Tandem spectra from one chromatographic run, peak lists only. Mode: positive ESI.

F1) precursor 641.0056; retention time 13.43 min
250.8846 : 8; 308.9838 : 10; 464.9063 : 7; 480.8770 : 8; 540.9883 : 10; 602.0175 : 100; 603.0228 : 19; 637.9683 : 9; 641.0010 : 19

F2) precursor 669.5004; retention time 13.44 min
355.9470 : 3; 539.9561 : 4; 539.9968 : 5; 540.9888 : 3; 591.9865 : 3; 602.0202 : 25; 621.9236 : 4; 621.9636 : 5; 622.0265 : 100; 622.9636 : 3; 623.0296 : 21; 651.7461 : 3

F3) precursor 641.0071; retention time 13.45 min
106.0436 : 6; 206.9622 : 6; 223.0906 : 6; 395.9497 : 9; 437.9793 : 6; 466.7714 : 7; 474.8242 : 9; 501.9948 : 6; 508.3485 : 8; 517.9822 : 6; 540.0092 : 21; 582.0223 : 8; 602.0222 : 100; 603.0170 : 20; 622.0056 : 6; 633.6542 : 7; 638.0046 : 7

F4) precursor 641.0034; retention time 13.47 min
393.9564 : 9; 458.9826 : 11; 499.1791 : 10; 541.0272 : 9; 542.9996 : 9; 562.0441 : 9; 581.9756 : 11; 601.8624 : 13; 602.0344 : 100; 602.9920 : 14; 641.0123 : 11

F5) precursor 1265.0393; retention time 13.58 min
192.0168 : 6; 566.6511 : 4; 622.0289 : 14; 643.9133 : 8; 644.0109 : 100; 644.9832 : 8; 645.0229 : 14; 648.7429 : 4; 664.4705 : 5; 811.8395 : 5

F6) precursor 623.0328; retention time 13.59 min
287.9481 : 5; 289.9430 : 8; 290.9253 : 4; 291.9356 : 4; 329.9571 : 5; 331.9531 : 13; 351.9572 : 10; 352.9455 : 4; 353.9540 : 5; 393.9683 : 23; 395.9646 : 7; 413.9770 : 14; 415.9708 : 14; 455.9875 : 22; 457.9840 : 8; 475.9920 : 22; 477.9888 : 40; 478.9849 : 5; 540.0060 : 100; 541.0082 : 15; 558.0172 : 34; 623.0314 : 81

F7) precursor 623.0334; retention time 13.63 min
269.9351 : 5; 287.9462 : 5; 289.9424 : 9; 291.9367 : 5; 329.9560 : 5; 331.9533 : 12; 333.9500 : 5; 351.9579 : 9; 353.9546 : 6; 393.9677 : 27; 395.9642 : 5; 413.9747 : 17; 415.9706 : 15; 455.9859 : 23; 457.9811 : 8; 475.9930 : 23; 477.9876 : 44; 540.0037 : 100; 541.0086 : 12; 558.0154 : 37; 559.0131 : 5; 623.0295 : 92

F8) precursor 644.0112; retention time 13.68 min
227.9922 : 6; 246.9175 : 8; 248.9843 : 6; 252.0189 : 6; 285.9518 : 6; 289.0704 : 6; 300.9974 : 7; 332.9376 : 8; 497.9887 : 8; 502.0030 : 10; 517.9946 : 6; 540.0128 : 9; 582.0164 : 19; 599.9855 : 7; 601.9581 : 8; 602.0258 : 100; 603.0323 : 17; 622.0518 : 6; 640.9946 : 6; 644.0092 : 88

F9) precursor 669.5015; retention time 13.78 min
271.9312 : 4; 291.9456 : 4; 354.9397 : 5; 385.1106 : 4; 393.9719 : 9; 396.0250 : 4; 455.9867 : 4; 477.9904 : 7; 520.0123 : 5; 540.0084 : 14; 540.9996 : 4; 581.9971 : 5; 602.0256 : 21; 622.0281 : 100; 623.0305 : 9

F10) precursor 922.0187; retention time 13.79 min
330.9520 : 2; 602.0107 : 2; 622.0137 : 4; 645.0128 : 2; 677.9693 : 3; 752.9555 : 3; 790.0076 : 4; 797.9687 : 3; 881.0416 : 3; 922.0103 : 100

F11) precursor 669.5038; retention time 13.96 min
319.8600 : 5; 399.0102 : 6; 503.6753 : 6; 539.9959 : 10; 540.0540 : 5; 567.8784 : 5; 602.0047 : 11; 622.0200 : 100; 623.0245 : 30; 624.0327 : 6; 639.0410 : 5; 640.9973 : 7; 649.5035 : 5

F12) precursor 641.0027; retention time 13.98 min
247.9350 : 4; 289.9446 : 4; 537.9995 : 9; 540.0187 : 11; 582.0258 : 4; 599.9448 : 5; 602.0215 : 100; 602.9693 : 5; 603.0273 : 18

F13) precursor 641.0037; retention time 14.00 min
172.9998 : 5; 331.9482 : 5; 352.9275 : 6; 413.9579 : 5; 455.9980 : 5; 540.0093 : 13; 555.4638 : 5; 562.0209 : 9; 582.0284 : 9; 602.0211 : 100; 603.0188 : 8; 604.0132 : 6; 619.9834 : 5; 622.0242 : 11

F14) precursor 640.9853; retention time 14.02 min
229.0097 : 4; 286.0738 : 4; 303.1712 : 3; 321.9870 : 3; 328.9895 : 4; 365.8945 : 3; 391.9483 : 3; 427.3167 : 3; 435.9539 : 4; 455.9797 : 5; 538.0015 : 3; 539.9859 : 6; 553.1230 : 4; 581.9229 : 3; 599.9485 : 5; 602.0045 : 100; 603.0092 : 26; 619.8418 : 3; 631.4922 : 4; 632.9891 : 4

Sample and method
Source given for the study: Coral
Instrument: Q Exactive
Run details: material: whole coral
Dataset: Coral Organelles
